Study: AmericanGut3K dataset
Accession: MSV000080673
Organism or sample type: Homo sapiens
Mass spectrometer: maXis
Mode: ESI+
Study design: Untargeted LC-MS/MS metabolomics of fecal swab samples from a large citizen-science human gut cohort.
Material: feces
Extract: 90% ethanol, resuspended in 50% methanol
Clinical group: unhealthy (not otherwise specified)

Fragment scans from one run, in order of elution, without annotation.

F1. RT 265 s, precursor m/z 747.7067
peaks = [(133.0847,100),(89.0584,90),(177.1141,44),(221.1380,26),(124.0827,21),(210.1217,17),(102.0681,17),(232.1286,16),(87.0450,14),(265.1624,14),(190.1195,14),(243.1541,13),(80.0535,12),(146.0929,12),(131.0718,12),(199.1273,11),(117.0900,11),(144.0778,9),(166.0900,9),(295.6908,9),(188.1062,9),(287.1776,7),(115.0744,7),(175.0983,7),(178.1140,6),(274.1769,6),(587.2121,6),(494.2757,6)]

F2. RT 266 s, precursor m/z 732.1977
peaks = [(89.0585,100),(133.0856,99),(87.0429,55),(155.1000,51),(177.1128,48),(117.0904,33),(146.0905,32),(221.1374,31),(243.1485,26),(124.0796,21),(199.1229,20),(309.1969,19),(178.1149,17),(175.1033,17),(80.0538,14),(265.1649,14),(430.2709,13),(287.1670,12),(161.1162,12),(232.1298,11),(262.1216,11),(309.6898,11),(482.5390,11),(730.1978,10),(298.6764,10),(529.3261,10),(421.7883,10),(166.0977,10)]

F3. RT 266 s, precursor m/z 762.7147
peaks = [(133.0851,100),(89.0593,52),(177.1126,46),(221.1387,27),(199.1271,25),(124.0806,23),(243.1525,18),(168.1088,17),(265.1656,15),(166.0914,14),(155.1003,13),(87.0419,12),(144.0785,12),(309.1879,11),(102.0659,10),(188.1027,9),(762.7061,8),(131.0681,7),(80.0562,7),(219.1184,7),(757.4600,6),(393.2149,6),(90.0585,6),(287.1801,6),(175.0949,5),(190.1177,5),(353.2122,5),(283.1739,5)]

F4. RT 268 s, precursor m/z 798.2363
peaks = [(133.0856,100),(177.1106,66),(89.0582,52),(87.0421,30),(221.1386,30),(124.0811,21),(102.0668,21),(146.0949,19),(131.0677,19),(265.1650,17),(117.0893,16),(309.1877,13),(199.1260,12),(155.1015,12),(190.1213,12),(168.1059,11),(243.1491,11),(287.1762,10),(212.1320,10),(80.0542,10),(134.0869,8),(280.1766,7),(175.0921,7),(178.1145,6),(90.0631,6),(276.1552,6),(485.2907,6),(353.2262,6)]

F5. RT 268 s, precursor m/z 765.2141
peaks = [(133.0853,100),(89.0587,57),(177.1100,40),(221.1391,38),(124.0815,37),(210.1152,26),(146.0941,24),(243.1579,24),(166.0880,16),(762.7076,16),(144.0795,16),(87.0421,15),(384.0074,13),(762.4631,13),(757.0981,13),(91.0719,12),(542.2468,11),(638.2386,11),(283.1794,11),(189.0450,10),(102.0678,10),(473.9154,10),(223.1530,10),(347.7552,10),(178.1146,9),(670.5625,9),(117.0885,9),(250.1622,9)]

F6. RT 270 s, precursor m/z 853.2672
peaks = [(177.1114,100),(133.0854,89),(89.0589,82),(199.1256,37),(243.1488,32),(221.1396,30),(87.0425,29),(124.0794,24),(102.0667,21),(265.1622,19),(146.0943,18),(117.0897,15),(850.5090,14),(166.0904,14),(131.0723,13),(219.1262,13),(851.0193,12),(80.0535,10),(353.2175,10),(168.1035,9),(134.0881,8),(90.0640,8),(190.1134,8),(210.1147,8),(351.1936,7),(706.4202,7),(309.1870,7),(155.0997,7)]

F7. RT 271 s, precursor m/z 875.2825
peaks = [(89.0584,100),(133.0848,88),(177.1111,53),(124.0791,40),(265.1654,38),(146.0928,36),(221.1382,32),(243.1582,27),(117.0908,26),(155.1000,24),(199.1269,24),(87.0432,23),(190.1185,22),(144.0788,21),(168.1062,19),(134.0929,19),(873.0253,18),(234.1460,13),(318.2126,13),(871.7686,13),(80.0543,13),(175.0945,12),(871.2786,12),(263.1409,12),(189.0413,12),(873.7537,11),(470.9609,11),(872.7620,11)]

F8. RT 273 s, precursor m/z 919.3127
peaks = [(133.0861,100),(177.1112,58),(89.0581,29),(221.1357,19),(243.1473,14),(833.4878,12),(265.1598,12),(117.0892,11),(279.8384,11),(397.2371,11),(146.0933,10),(87.0487,10),(784.2563,9),(573.4084,9),(326.1906,9),(401.9958,9),(138.0957,9),(207.1214,9),(175.0925,8),(395.2296,8),(661.3915,8),(792.6531,8),(916.7867,7),(102.0689,7),(379.7253,7),(564.6749,7),(687.4625,7),(917.0629,7)]

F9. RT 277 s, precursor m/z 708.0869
peaks = [(89.0592,100),(133.0855,72),(177.1115,70),(124.0810,34),(221.1375,32),(146.0938,30),(155.0985,22),(265.1628,17),(188.1030,17),(102.0668,16),(87.0451,15),(144.0772,15),(168.1080,15),(80.0534,14),(232.1287,13),(243.1522,12),(210.1179,11),(117.0891,11),(166.0875,10),(175.0946,9),(199.1256,9),(309.1887,9),(219.1235,8),(131.0679,7),(239.1513,6),(212.1357,6),(320.1856,6),(111.0721,6)]

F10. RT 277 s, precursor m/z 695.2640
peaks = [(133.0854,100),(89.0589,86),(177.1115,67),(102.0679,36),(221.1371,35),(146.0934,32),(124.0805,29),(155.0994,25),(199.1261,21),(87.0426,19),(80.0544,18),(168.1062,16),(190.1203,16),(131.0702,14),(243.1515,14),(144.0751,14),(309.1887,12),(212.1313,11),(265.1630,11),(117.0895,10),(166.0884,10),(175.0969,9),(232.1306,8),(134.0882,8),(234.1482,8),(210.1184,6),(254.1462,6),(90.0598,6)]

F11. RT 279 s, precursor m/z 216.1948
peaks = [(216.1979,100),(174.1858,43),(79.0520,7),(156.1700,5),(156.0895,5),(174.9881,5),(181.1215,4),(198.1540,4),(112.9775,4),(134.0587,4),(151.9393,4),(169.1246,3)]

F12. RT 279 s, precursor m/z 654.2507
peaks = [(133.0854,100),(89.0589,67),(177.1116,49),(146.0929,42),(124.0796,36),(155.0997,32),(102.0669,28),(221.1392,26),(80.0549,26),(168.1066,15),(87.0425,15),(117.0889,14),(199.1226,13),(190.1214,13),(131.0691,11),(144.0767,11),(219.1221,11),(166.0892,10),(243.1516,10),(188.1025,9),(232.1322,8),(254.1439,8),(134.0887,6),(115.0748,6),(276.1526,5),(244.1592,5),(265.1660,5),(159.1014,5)]

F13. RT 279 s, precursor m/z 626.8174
peaks = [(133.0850,100),(89.0594,66),(177.1109,54),(146.0933,33),(102.0680,29),(221.1372,29),(124.0796,26),(623.0243,25),(155.0985,23),(624.0312,22),(199.1250,19),(168.1076,15),(87.0426,14),(243.1461,12),(265.1612,12),(188.1057,12),(166.0906,11),(134.0894,9),(287.1765,8),(190.1222,8),(144.0775,7),(117.0863,7),(80.0532,7),(219.1175,7),(175.0979,6),(327.2033,5),(201.1118,5),(245.9326,5)]

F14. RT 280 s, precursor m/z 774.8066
peaks = [(133.0856,100),(177.1126,70),(89.0596,49),(190.1241,39),(124.0797,33),(146.0941,31),(221.1380,24),(87.0450,20),(199.1254,16),(243.1180,16),(315.1946,15),(360.8196,15),(235.7981,14),(772.4716,14),(265.1687,13),(727.3914,12),(562.6493,11),(253.7830,11),(155.1029,11),(210.1163,11),(295.6902,11),(472.0069,11),(548.3408,10),(709.9268,10),(335.6922,10),(198.9894,10),(230.1488,10),(354.0343,10)]

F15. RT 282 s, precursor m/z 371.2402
peaks = [(371.2400,100),(369.1835,12),(369.2132,8),(349.0051,7),(358.0227,5),(338.9936,5),(340.9949,4),(329.2782,4),(362.2437,4),(328.9922,4),(352.2002,4),(133.1002,4),(313.9369,4),(318.9908,4),(329.0831,4),(284.9580,4),(352.2528,4),(352.9672,4),(157.0311,3),(299.1449,3),(353.0062,3),(289.9875,3),(351.9638,3),(205.9600,3),(285.0668,3),(295.1432,3),(309.1872,3),(350.0056,3)]

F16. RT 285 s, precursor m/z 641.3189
peaks = [(89.0594,100),(516.2344,63),(133.0851,62),(177.1100,61),(641.3178,56),(168.1083,51),(146.0949,48),(124.0793,40),(102.0682,33),(221.1386,29),(199.1254,25),(117.0893,23),(301.1516,23),(429.1654,20),(131.0717,12),(331.2071,12),(353.2229,12),(134.0864,11),(241.8188,11),(272.8375,10),(363.7049,9),(300.3601,9),(178.1162,9),(430.1709,9),(309.1897,9),(517.2366,9),(328.1389,8),(366.0671,8)]

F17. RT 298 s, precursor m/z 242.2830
peaks = [(242.2816,100),(139.1069,8),(219.1940,6),(97.0639,5),(131.9670,5)]

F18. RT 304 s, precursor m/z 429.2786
peaks = [(429.2817,100),(133.0665,23),(297.1453,6),(279.1276,4),(130.0242,3),(247.1680,3),(189.1676,3),(401.2186,3),(355.2097,3),(425.8046,3),(209.9662,3),(283.7411,3),(151.0735,3),(193.0440,3),(327.1413,3),(164.0668,2),(229.1642,2),(359.2917,2),(384.1239,2),(415.1654,2),(105.0647,2),(287.1888,2),(280.1208,2),(340.8165,2),(368.2492,2),(343.0914,2),(154.0164,2),(297.1920,2)]

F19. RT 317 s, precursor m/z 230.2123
peaks = [(230.2128,100),(202.2173,38),(203.2180,17),(212.2029,16),(185.2101,7),(85.0983,7),(212.7990,4)]

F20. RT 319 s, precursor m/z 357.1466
peaks = [(357.1475,100),(314.1838,16),(355.2487,15),(332.1997,8),(162.1037,7),(271.2080,7),(324.2309,6),(147.0830,6),(241.2646,6),(316.1344,6),(185.1301,5),(131.0825,5),(266.0709,5),(323.2500,5),(316.2281,4),(333.2934,4)]

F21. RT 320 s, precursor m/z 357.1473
peaks = [(357.1484,100),(355.2329,12),(167.1007,8),(92.0546,7),(120.0827,7),(135.1154,7),(155.1478,6),(143.0890,6),(158.0812,6),(332.1848,6),(297.1720,6),(339.2359,6),(279.0072,6),(355.2621,5),(323.2389,5),(99.1154,5),(311.1311,4),(311.1707,4),(332.2902,4),(216.0842,4),(315.1725,4)]

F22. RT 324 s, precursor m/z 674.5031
peaks = [(674.5114,100),(357.1459,33),(117.0936,26),(359.1494,24),(239.1676,19),(343.1298,19),(611.2966,19),(256.0749,17),(658.4794,15),(269.8344,14),(193.0881,13),(133.0894,12),(407.2993,12),(175.1345,11),(343.8585,11),(636.6209,11),(653.3975,11),(146.0902,11),(555.3179,11),(657.4669,11),(333.0009,10),(617.1595,10),(671.3807,10),(199.0684,10),(583.7946,10),(660.4803,10),(247.1562,10),(384.1581,10)]

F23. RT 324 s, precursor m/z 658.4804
peaks = [(117.0901,100),(175.1320,69),(233.1741,42),(357.1518,42),(115.0757,41),(349.2594,30),(234.1778,21),(616.1896,18),(291.2160,17),(309.2284,17),(343.1291,17),(407.3051,16),(501.7663,13),(632.7310,13),(658.4879,13),(307.1791,12),(177.1153,11),(617.3149,11),(369.1534,11),(369.1994,11),(618.1801,11),(173.1229,9),(371.1862,9),(467.8331,9),(297.2434,8),(405.1471,8),(425.2940,8),(159.1351,8)]

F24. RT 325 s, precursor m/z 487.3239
peaks = [(487.3242,100),(426.1422,8),(419.1845,7),(421.1355,6),(337.0551,4),(405.1516,4),(127.1158,4),(453.2110,4),(383.1022,4),(413.2571,4),(459.2309,4),(340.2340,4),(246.2279,3),(155.1438,3),(79.0465,3),(243.1713,3),(444.1760,3),(405.3209,3),(438.1709,3),(404.0950,3),(485.3028,3),(117.0868,3),(418.1674,3),(484.8751,3),(121.1025,2),(234.1866,2),(244.2154,2),(352.2166,2)]

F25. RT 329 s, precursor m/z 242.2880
peaks = [(242.2850,100),(209.0895,10),(136.9310,9),(174.1073,9),(189.1574,6),(217.8675,5)]

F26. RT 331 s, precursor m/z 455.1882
peaks = [(160.0418,100),(416.2331,66),(309.1646,40),(217.0630,28),(417.2321,19),(336.1004,19),(176.0620,18),(137.0697,14),(203.0875,14),(241.1669,13),(180.0054,10),(420.1887,10),(162.0312,10),(392.0659,10),(158.0597,9),(419.1751,9),(220.0393,9),(319.2699,9),(388.1383,9),(101.0588,9),(202.0302,8),(98.9849,8),(225.0594,8),(91.0576,8),(161.0450,8),(176.0980,8),(447.1685,8),(337.2010,8)]

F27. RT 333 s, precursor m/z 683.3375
peaks = [(357.1479,100),(371.1619,66),(358.1504,11),(361.1951,8),(102.0662,8),(456.1593,7),(133.0950,7),(372.1680,7),(95.0788,7),(189.1620,7),(626.2112,7),(221.1356,6),(90.0553,6),(388.7189,6),(360.1413,6),(655.8513,6),(515.2997,6),(117.0900,5),(219.1310,5),(319.1954,5),(357.0890,5),(375.1014,5),(622.2647,5),(649.3149,5),(660.5259,5),(680.4716,5),(382.2475,5),(510.1317,5)]

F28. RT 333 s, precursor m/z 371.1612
peaks = [(371.1656,100),(226.9267,10),(191.1170,9),(84.0523,9),(277.0013,8),(202.1091,8),(225.2206,8),(356.2666,8),(369.3548,8),(289.2184,8),(275.2610,8),(237.1826,7),(264.1635,7),(346.1376,7),(150.0943,7),(185.1330,7),(197.1855,6),(345.2078,6),(268.9121,6),(327.1952,6),(346.2171,6),(270.1176,5),(328.2063,5),(329.2032,5),(355.2652,5),(367.2597,5)]

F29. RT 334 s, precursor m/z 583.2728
peaks = [(583.2762,100),(581.2894,40),(523.2545,30),(463.2278,20),(177.1152,18),(101.0560,14),(201.1629,13),(279.8214,12),(558.0138,12),(521.2690,11),(136.8380,10),(185.0714,10),(323.2159,10),(401.2300,10),(578.6581,9),(213.1912,9),(486.8016,9),(185.0257,9),(299.1338,9),(464.2135,9),(145.1027,8),(221.1394,8),(222.1367,8),(525.2941,8),(220.1734,7),(202.1687,7),(147.1182,6),(551.2441,6)]

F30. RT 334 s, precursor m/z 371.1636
peaks = [(371.1608,100),(264.9497,13),(329.1930,11),(154.9997,10),(261.1050,10),(279.8080,9),(85.1013,8),(296.9357,8),(369.2675,8),(282.0057,7),(347.2068,7),(369.2257,7),(133.0837,7),(347.7045,7),(225.0518,6),(141.0929,5),(281.8902,5),(339.0034,5),(271.2034,5)]
